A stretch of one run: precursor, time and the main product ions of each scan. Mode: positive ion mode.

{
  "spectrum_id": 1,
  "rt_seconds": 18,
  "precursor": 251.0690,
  "mz": [138.983,168.973,170.965,187.038,195.096,198.913,199.929,203.933,214.951,217.937,223.945,226.949,227.968,232.924,234.954,251.071],
  "intensity": [72,140,111,169,121,82,101,121,53,174,101,121,92,140,720,1000]
}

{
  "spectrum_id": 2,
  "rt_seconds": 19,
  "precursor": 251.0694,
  "mz": [109.098,113.062,180.925,184.973,190.941,191.095,198.950,200.941,207.980,212.982,226.000,227.037,229.083,229.997,232.922,234.952,235.159,235.972,248.943,251.070],
  "intensity": [53,60,39,60,58,49,39,35,46,39,60,49,49,81,42,357,39,51,100,1000]
}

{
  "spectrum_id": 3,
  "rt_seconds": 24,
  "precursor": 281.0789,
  "mz": [90.976,209.034,213.921,231.930,234.938,244.944,248.003,253.915,258.004,259.089,263.906,266.807,268.905,281.081],
  "intensity": [94,79,79,51,47,123,54,47,69,112,101,72,101,1000]
}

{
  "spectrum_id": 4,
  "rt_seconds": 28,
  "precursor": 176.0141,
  "mz": [116.962,139.951,154.989,156.971,158.003,171.999,176.012],
  "intensity": [189,145,211,1000,656,422,867]
}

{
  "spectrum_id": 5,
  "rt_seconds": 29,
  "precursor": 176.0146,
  "mz": [88.953,106.992,114.973,117.934,125.005,130.975,132.023,132.959,142.986,147.050,150.014,153.088,156.959,157.095,158.004,158.962,161.035,164.983,170.043,176.011],
  "intensity": [230,410,250,240,290,230,230,230,280,320,290,180,300,330,1000,250,310,290,380,360]
}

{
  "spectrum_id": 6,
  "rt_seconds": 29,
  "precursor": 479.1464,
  "mz": [175.038,210.945,230.102,251.069,251.131,252.069,260.994,269.079],
  "intensity": [51,41,46,1000,51,144,41,401]
}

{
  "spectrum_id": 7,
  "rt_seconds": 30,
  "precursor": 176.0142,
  "mz": [106.993,125.004,132.004,132.037,135.975,136.999,138.957,157.964,158.013,159.010,170.943,171.965,176.016],
  "intensity": [486,809,229,200,324,114,238,200,476,219,143,267,1000]
}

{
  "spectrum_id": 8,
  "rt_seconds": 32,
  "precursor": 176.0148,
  "mz": [110.959,132.060,136.960,138.950,141.127,144.000,147.042,157.087,158.010,161.042,166.987,176.015],
  "intensity": [486,1000,829,800,628,857,571,457,972,886,714,686]
}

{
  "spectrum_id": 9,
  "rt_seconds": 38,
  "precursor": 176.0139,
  "mz": [84.963,108.988,116.978,119.933,122.015,122.944,127.006,133.076,134.940,147.955,150.011,151.987,152.950,156.963,158.006,166.936,166.988,169.003,170.035,176.014],
  "intensity": [407,96,148,215,148,215,215,118,163,126,200,178,118,429,593,170,133,193,207,1000]
}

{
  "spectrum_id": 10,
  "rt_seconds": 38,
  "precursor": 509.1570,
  "mz": [190.881,232.060,251.065,265.083,267.917,281.078,282.076,299.061,299.091,350.865,354.829,371.062,377.900,404.315,413.856,414.760,428.818,430.783,464.908,465.303,471.801,493.140],
  "intensity": [107,81,859,93,100,1000,204,85,448,100,96,130,130,89,130,81,115,144,81,96,81,96]
}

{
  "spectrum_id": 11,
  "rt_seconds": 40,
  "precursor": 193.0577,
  "mz": [95.083,108.989,128.951,133.983,134.944,147.984,152.950,160.021,161.032,165.993,166.990,170.964,171.004,174.975,176.981,182.052,184.050,185.043,188.974,189.055,191.046,193.056],
  "intensity": [150,258,277,169,305,225,296,211,155,160,244,268,197,371,235,277,338,160,221,155,174,1000]
}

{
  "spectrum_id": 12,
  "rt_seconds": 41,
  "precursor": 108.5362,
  "mz": [77.998,80.058,87.003,96.008,98.016,98.941],
  "intensity": [240,279,722,1000,291,165]
}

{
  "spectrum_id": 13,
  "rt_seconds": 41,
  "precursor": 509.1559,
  "mz": [118.977,229.089,245.151,251.067,252.074,269.091,270.080,281.080,282.081,299.089,362.878,372.215,379.836,399.890,408.837,411.717,415.844,440.970,456.812,466.201,466.410,466.791],
  "intensity": [46,55,48,257,40,51,40,1000,127,198,64,44,40,50,46,50,53,61,53,46,46,46]
}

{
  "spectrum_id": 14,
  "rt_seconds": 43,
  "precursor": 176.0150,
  "mz": [84.962,92.949,106.994,116.975,138.968,141.964,147.005,147.041,148.046,150.018,154.906,156.963,157.140,158.001,158.963,159.103,176.016],
  "intensity": [349,289,289,398,277,313,229,542,301,385,241,1000,313,458,373,265,217]
}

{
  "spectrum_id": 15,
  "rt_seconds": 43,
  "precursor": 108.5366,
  "mz": [86.993,87.004,95.990,96.009],
  "intensity": [246,344,443,1000]
}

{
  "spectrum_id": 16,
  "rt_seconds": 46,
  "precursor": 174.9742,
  "mz": [106.990,130.963,132.964,134.975,156.958,157.971,158.002,159.034,171.978,173.071,174.972],
  "intensity": [120,86,142,60,391,64,155,82,112,103,1000]
}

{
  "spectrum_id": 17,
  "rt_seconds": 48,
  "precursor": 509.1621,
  "mz": [197.059,244.989,251.014,251.068,252.070,260.097,261.080,281.080,281.842,282.076,299.087,300.104,301.979,322.105,324.374,353.881,370.878,388.816,408.815,430.764,462.307,506.865],
  "intensity": [89,62,62,164,57,72,55,1000,60,119,343,62,124,171,74,69,67,57,62,57,62,77]
}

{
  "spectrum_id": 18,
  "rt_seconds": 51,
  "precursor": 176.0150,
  "mz": [78.996,130.006,133.953,140.986,144.998,147.040,147.973,150.011,151.009,156.965,157.831,158.004,163.963,167.020,170.960],
  "intensity": [250,167,148,167,296,222,194,148,232,556,259,1000,185,222,204]
}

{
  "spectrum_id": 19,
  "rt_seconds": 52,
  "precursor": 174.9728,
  "mz": [88.981,117.933,138.949,139.961,143.982,148.018,148.052,151.022,156.964,158.005,158.966,169.923,172.971,173.033],
  "intensity": [540,440,360,600,440,520,380,520,1000,320,660,260,600,980]
}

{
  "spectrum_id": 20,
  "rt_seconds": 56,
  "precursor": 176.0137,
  "mz": [106.991,117.929,122.019,125.005,132.007,138.953,150.017,150.962,152.998,156.963,157.949,158.002,158.031,168.022],
  "intensity": [778,397,270,428,381,286,540,603,365,1000,524,1000,555,286]
}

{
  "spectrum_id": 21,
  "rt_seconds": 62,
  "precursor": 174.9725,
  "mz": [87.036,96.984,120.954,125.004,135.976,142.978,143.994,144.984,148.013,150.015,156.961,160.988,170.961,174.975],
  "intensity": [69,77,45,56,53,125,64,106,37,85,263,69,42,1000]
}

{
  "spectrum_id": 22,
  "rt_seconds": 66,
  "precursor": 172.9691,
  "mz": [84.961,88.989,96.992,102.969,109.101,122.021,124.036,132.007,133.970,142.035,142.983,143.993,149.018,149.944,150.015,152.015,152.960,155.048,161.998,164.933,166.981,167.951],
  "intensity": [855,227,237,567,309,309,330,526,258,371,351,1000,474,196,917,268,278,175,299,186,206,247]
}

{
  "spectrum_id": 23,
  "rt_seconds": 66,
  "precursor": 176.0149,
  "mz": [88.951,91.054,111.084,122.018,132.000,138.091,150.020,157.999,176.014],
  "intensity": [400,400,231,323,216,323,446,662,1000]
}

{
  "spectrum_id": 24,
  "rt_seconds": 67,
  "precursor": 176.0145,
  "mz": [119.046,134.938,140.953,141.087,147.048,148.973,150.012,155.066,156.966,157.933,158.004,166.990,170.977,176.015],
  "intensity": [531,633,470,633,979,367,367,470,775,408,1000,347,245,877]
}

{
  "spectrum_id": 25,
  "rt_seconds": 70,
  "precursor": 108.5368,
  "mz": [87.005,90.946,96.010,99.994],
  "intensity": [251,170,1000,76]
}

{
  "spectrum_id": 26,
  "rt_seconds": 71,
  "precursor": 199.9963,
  "mz": [97.006,134.942,136.060,136.937,153.960,156.965,158.010,158.970,167.026,174.979,175.976,176.012,176.980,177.972,180.942,181.987,184.961,185.048,194.988,197.056,198.052,199.996],
  "intensity": [112,85,97,78,62,66,461,136,70,66,306,217,473,81,101,97,66,279,244,85,81,1000]
}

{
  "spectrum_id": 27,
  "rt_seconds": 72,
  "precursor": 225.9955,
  "mz": [117.040,128.065,141.071,156.097,159.045,163.941,173.056,173.098,174.986,175.039,184.973,185.063,187.013,187.041,200.944,201.050,202.977,204.017,208.013,213.054,214.063,216.970],
  "intensity": [494,342,316,494,468,456,392,430,1000,494,481,658,342,810,354,443,418,329,544,874,722,342]
}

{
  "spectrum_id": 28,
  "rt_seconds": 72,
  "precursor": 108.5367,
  "mz": [86.007,87.005,95.015,96.010,100.096],
  "intensity": [353,1000,126,455,132]
}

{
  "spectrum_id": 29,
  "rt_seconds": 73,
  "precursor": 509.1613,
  "mz": [250.117,251.067,252.065,260.101,269.076,281.034,281.081,282.079,299.084,300.092,338.334,365.883,376.022,393.827,395.843,397.828,429.823,446.835,454.950,489.484,492.857,507.503],
  "intensity": [87,361,75,75,173,98,1000,145,228,104,87,84,113,113,78,81,75,87,84,95,127,87]
}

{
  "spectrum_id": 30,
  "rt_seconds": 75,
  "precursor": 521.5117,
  "mz": [227.928,229.084,243.094,259.094,320.919,341.839,341.981,375.757,377.893,384.854,404.810,448.818,451.492,454.928,477.922,485.009,498.494,498.993,507.498,508.513,510.010,519.511],
  "intensity": [126,126,126,155,126,126,204,121,146,165,136,121,146,175,131,175,1000,238,922,209,160,155]
}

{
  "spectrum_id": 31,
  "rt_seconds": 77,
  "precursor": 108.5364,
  "mz": [87.003,95.511,96.008,96.124,97.516,98.513],
  "intensity": [164,74,193,98,131,1000]
}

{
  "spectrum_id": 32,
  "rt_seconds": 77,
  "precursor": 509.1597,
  "mz": [183.971,191.010,202.037,251.073,269.081,281.081,281.150,282.080,283.084,299.086,340.968,354.892,388.894,395.481,404.944,428.836,429.126,436.308,438.986,465.724,488.792,507.500],
  "intensity": [54,54,54,289,54,1000,57,74,57,228,57,54,52,46,72,46,74,111,52,80,48,83]
}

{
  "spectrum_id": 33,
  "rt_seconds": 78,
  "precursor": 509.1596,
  "mz": [231.096,242.909,251.070,252.072,269.083,280.906,281.031,281.077,282.080,299.091,300.100,349.130,362.884,380.072,386.834,409.462,425.824,428.856,455.518,466.399,471.434,492.856],
  "intensity": [77,74,384,74,189,94,86,1000,97,360,106,74,68,68,68,74,86,94,89,94,121,100]
}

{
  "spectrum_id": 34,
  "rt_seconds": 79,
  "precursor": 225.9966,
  "mz": [113.965,115.059,155.087,158.074,159.044,159.972,169.070,173.105,175.023,175.038,184.969,185.046,192.993,197.056,200.060,202.015,202.977,204.967,207.986,213.052,214.067,226.000],
  "intensity": [197,225,324,162,204,169,317,162,310,451,1000,225,176,197,211,169,331,211,253,190,225,627]
}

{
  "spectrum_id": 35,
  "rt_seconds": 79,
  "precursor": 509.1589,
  "mz": [95.086,205.118,251.067,251.093,252.077,259.090,266.289,269.186,281.079,282.082,299.096,321.884,329.894,388.918,391.453,396.898,398.838,400.844,420.232,422.860,446.848,500.810],
  "intensity": [87,69,355,92,99,60,76,92,1000,89,307,60,87,89,67,62,69,64,67,67,96,87]
}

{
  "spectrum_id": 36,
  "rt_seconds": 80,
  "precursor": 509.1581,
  "mz": [207.060,251.034,251.069,253.107,269.071,281.082,282.015,282.074,299.088,300.097,322.096,359.838,368.883,370.881,374.844,388.902,390.873,413.840,414.777,435.933,442.361,465.855],
  "intensity": [54,54,363,58,83,1000,58,90,272,61,51,54,92,68,68,63,71,73,75,51,54,68]
}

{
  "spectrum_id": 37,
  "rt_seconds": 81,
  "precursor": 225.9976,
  "mz": [105.037,115.056,117.978,155.078,158.965,163.964,174.948,174.981,175.032,181.068,181.958,183.079,184.964,185.104,185.968,187.039,187.135,192.973,193.058,199.047,211.075,213.059],
  "intensity": [180,204,162,192,228,144,210,222,371,162,150,144,258,419,251,150,210,150,168,144,491,1000]
}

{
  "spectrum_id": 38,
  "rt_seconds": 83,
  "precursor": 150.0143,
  "mz": [84.962,104.011,108.997,122.021,131.976,138.001,150.018],
  "intensity": [130,97,97,145,111,184,1000]
}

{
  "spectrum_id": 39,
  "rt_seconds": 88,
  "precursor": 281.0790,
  "mz": [137.132,165.086,187.031,201.115,213.056,219.176,239.159,240.259,244.930,245.901,245.939,254.961,261.128,269.921,270.926,277.903,279.091,281.081],
  "intensity": [71,41,51,61,78,91,78,44,44,57,64,95,101,98,57,152,54,1000]
}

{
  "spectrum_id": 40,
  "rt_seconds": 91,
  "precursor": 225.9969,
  "mz": [105.033,117.979,131.053,143.087,147.044,159.040,161.958,163.939,165.071,171.036,173.058,175.040,181.069,184.965,185.066,185.969,186.957,197.943,199.039,211.077,213.060,214.066],
  "intensity": [288,194,230,158,151,194,216,151,331,223,158,1000,166,309,158,166,223,166,194,266,813,223]
}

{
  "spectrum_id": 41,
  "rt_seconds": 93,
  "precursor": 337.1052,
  "mz": [104.904,135.004,152.981,229.090,245.119,276.897,294.920,295.925,308.906,308.938,310.778,312.926,313.936,315.102,317.935,318.926,322.915,331.108,333.747,335.144,335.229,337.106],
  "intensity": [34,36,54,58,52,36,143,32,48,40,34,40,58,42,50,34,50,32,38,38,48,1000]
}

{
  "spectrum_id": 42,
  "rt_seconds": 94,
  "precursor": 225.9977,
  "mz": [155.065,156.974,159.046,160.987,165.072,167.092,175.040,178.953,179.053,181.952,183.080,184.972,185.059,186.962,187.037,187.074,201.969,202.945,203.948,213.058,214.066,225.999],
  "intensity": [365,209,696,304,504,244,661,270,209,374,217,1000,496,200,287,200,365,209,348,356,365,356]
}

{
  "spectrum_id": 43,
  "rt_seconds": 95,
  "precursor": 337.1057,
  "mz": [163.146,225.064,229.050,239.893,242.940,252.063,270.804,273.074,274.094,287.975,294.917,296.079,296.922,297.889,306.890,308.901,312.074,312.926,324.397,325.887,335.062,337.104],
  "intensity": [87,56,59,68,94,52,59,47,75,49,272,82,91,56,52,73,49,110,66,68,66,1000]
}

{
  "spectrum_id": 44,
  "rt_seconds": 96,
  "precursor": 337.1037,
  "mz": [89.059,101.060,163.024,195.038,203.178,230.130,250.944,259.099,267.052,272.788,281.070,294.027,294.928,306.886,307.904,311.943,312.929,313.919,320.939,333.052,335.220,337.105],
  "intensity": [26,27,39,28,30,32,30,27,27,23,30,36,85,39,31,55,139,26,26,31,27,1000]
}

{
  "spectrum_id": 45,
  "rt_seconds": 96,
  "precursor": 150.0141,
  "mz": [94.001,99.004,105.030,117.014,126.999,142.967,146.041,150.015],
  "intensity": [149,131,95,95,86,77,185,1000]
}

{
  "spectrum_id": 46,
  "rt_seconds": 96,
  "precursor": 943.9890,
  "mz": [183.961,203.176,210.092,452.487,460.729,462.916,481.240,556.782,560.313,608.103,620.175,658.233,664.818,709.079,719.268,757.159,764.223,790.659,806.200,829.152,840.148,943.986],
  "intensity": [75,63,63,84,60,69,69,72,57,63,63,72,75,63,57,111,105,60,60,60,111,1000]
}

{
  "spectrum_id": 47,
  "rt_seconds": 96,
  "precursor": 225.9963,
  "mz": [128.066,147.044,149.062,155.087,156.944,159.041,168.058,169.064,174.985,175.037,183.076,183.988,184.966,185.100,190.118,191.056,201.006,201.093,204.041,214.062,214.932,225.996],
  "intensity": [278,289,244,378,278,322,256,344,400,600,322,278,1000,378,400,367,244,467,433,411,278,333]
}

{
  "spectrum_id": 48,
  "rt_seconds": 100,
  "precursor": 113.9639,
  "mz": [90.949,113.964],
  "intensity": [655,1000]
}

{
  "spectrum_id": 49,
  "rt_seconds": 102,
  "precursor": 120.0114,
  "mz": [96.996,104.017,115.011,118.012,120.011],
  "intensity": [142,49,98,112,1000]
}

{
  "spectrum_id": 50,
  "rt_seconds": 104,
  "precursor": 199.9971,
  "mz": [114.973,125.001,126.007,138.952,140.948,143.084,152.954,158.005,158.971,168.954,170.967,174.982,175.960,176.016,176.982,177.044,177.981,180.046,180.951,188.052,193.978,199.998],
  "intensity": [85,68,82,54,78,85,88,58,299,61,54,218,75,65,531,112,95,95,78,109,65,1000]
}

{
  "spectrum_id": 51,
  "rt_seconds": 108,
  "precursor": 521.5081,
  "mz": [97.099,155.983,175.985,182.981,186.991,235.083,242.912,281.967,339.418,383.376,405.844,434.195,459.812,465.794,489.751,498.497,498.987,507.500,507.990,508.499,510.002,517.004],
  "intensity": [93,97,83,138,83,83,124,117,159,100,100,86,166,103,100,438,162,1000,117,145,210,86]
}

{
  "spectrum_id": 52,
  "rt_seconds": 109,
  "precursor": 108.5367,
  "mz": [87.003,87.123,96.013,97.515,98.511,98.651,99.180],
  "intensity": [204,120,116,173,1000,62,53]
}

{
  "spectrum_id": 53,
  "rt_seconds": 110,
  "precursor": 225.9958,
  "mz": [84.955,119.046,131.973,135.032,144.082,146.963,147.045,159.055,160.970,166.959,167.858,168.076,173.099,175.041,176.982,184.967,185.064,187.034,196.989,211.078,213.050,216.968],
  "intensity": [110,134,105,86,96,124,211,220,86,86,91,86,110,1000,167,335,325,144,129,100,206,100]
}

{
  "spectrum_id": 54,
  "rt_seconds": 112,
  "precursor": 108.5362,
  "mz": [86.977,87.004,95.013,96.010,99.009],
  "intensity": [251,1000,173,644,99]
}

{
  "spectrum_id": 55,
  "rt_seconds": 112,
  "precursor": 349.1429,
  "mz": [124.085,163.043,220.930,229.097,229.142,230.089,230.932,253.925,267.822,269.921,305.063,306.131,313.922,320.880,320.928,326.936,330.914,331.053,337.381,345.888,347.097,349.146],
  "intensity": [94,155,87,72,98,53,79,102,109,94,72,87,68,68,113,91,113,57,91,57,87,1000]
}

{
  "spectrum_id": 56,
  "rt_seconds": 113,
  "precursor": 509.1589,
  "mz": [83.019,175.042,251.070,252.074,269.074,281.077,282.082,299.089,300.076,359.973,370.885,375.868,401.812,411.003,432.824,434.867,440.934,441.989,446.856,464.486,480.798,507.502],
  "intensity": [89,110,666,117,414,1000,292,301,107,101,138,89,86,83,123,80,86,101,107,92,89,83]
}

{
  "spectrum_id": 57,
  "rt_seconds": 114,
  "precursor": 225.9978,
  "mz": [131.047,141.071,147.046,159.043,163.939,169.065,174.988,175.015,175.042,176.984,179.007,184.984,185.062,186.964,187.037,187.074,202.979,203.933,213.045,214.061],
  "intensity": [223,383,245,255,192,266,149,298,1000,213,404,532,309,394,394,202,362,192,181,745]
}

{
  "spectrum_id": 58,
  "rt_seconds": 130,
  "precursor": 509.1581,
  "mz": [114.056,211.073,251.068,252.067,261.106,269.079,281.078,282.185,299.089,331.218,350.313,370.842,388.795,388.877,401.050,418.865,428.846,446.871,456.816,461.955,464.842,471.994],
  "intensity": [141,138,257,181,101,235,1000,101,308,98,105,105,91,101,91,105,145,145,101,123,101,145]
}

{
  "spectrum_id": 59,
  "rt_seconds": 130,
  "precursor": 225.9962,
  "mz": [142.074,143.002,159.046,160.053,161.936,166.959,167.015,169.063,174.980,175.038,184.968,186.962,187.019,192.991,199.997,200.954,202.984,207.987,211.074,213.054,214.060,221.044],
  "intensity": [188,218,416,257,277,208,238,198,218,980,980,208,257,218,218,228,297,297,376,1000,267,218]
}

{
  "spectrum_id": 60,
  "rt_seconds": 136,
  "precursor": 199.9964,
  "mz": [114.973,125.007,158.004,158.036,158.949,167.044,174.973,175.950,175.971,176.015,176.049,176.980,177.969,178.973,180.954,180.997,185.051,195.993,196.766,197.053,198.057,199.996],
  "intensity": [89,121,142,128,107,103,149,117,338,214,160,733,139,78,78,121,78,96,107,82,121,1000]
}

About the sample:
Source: Citrus sinensis
Acquired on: maXis 4G
Preparation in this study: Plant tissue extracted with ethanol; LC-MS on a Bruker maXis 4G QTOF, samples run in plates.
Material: Roots
Hlb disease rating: 1.5
Health: Survivor
Genotype: rootstock: Swingle
Strain: Hamlin
Data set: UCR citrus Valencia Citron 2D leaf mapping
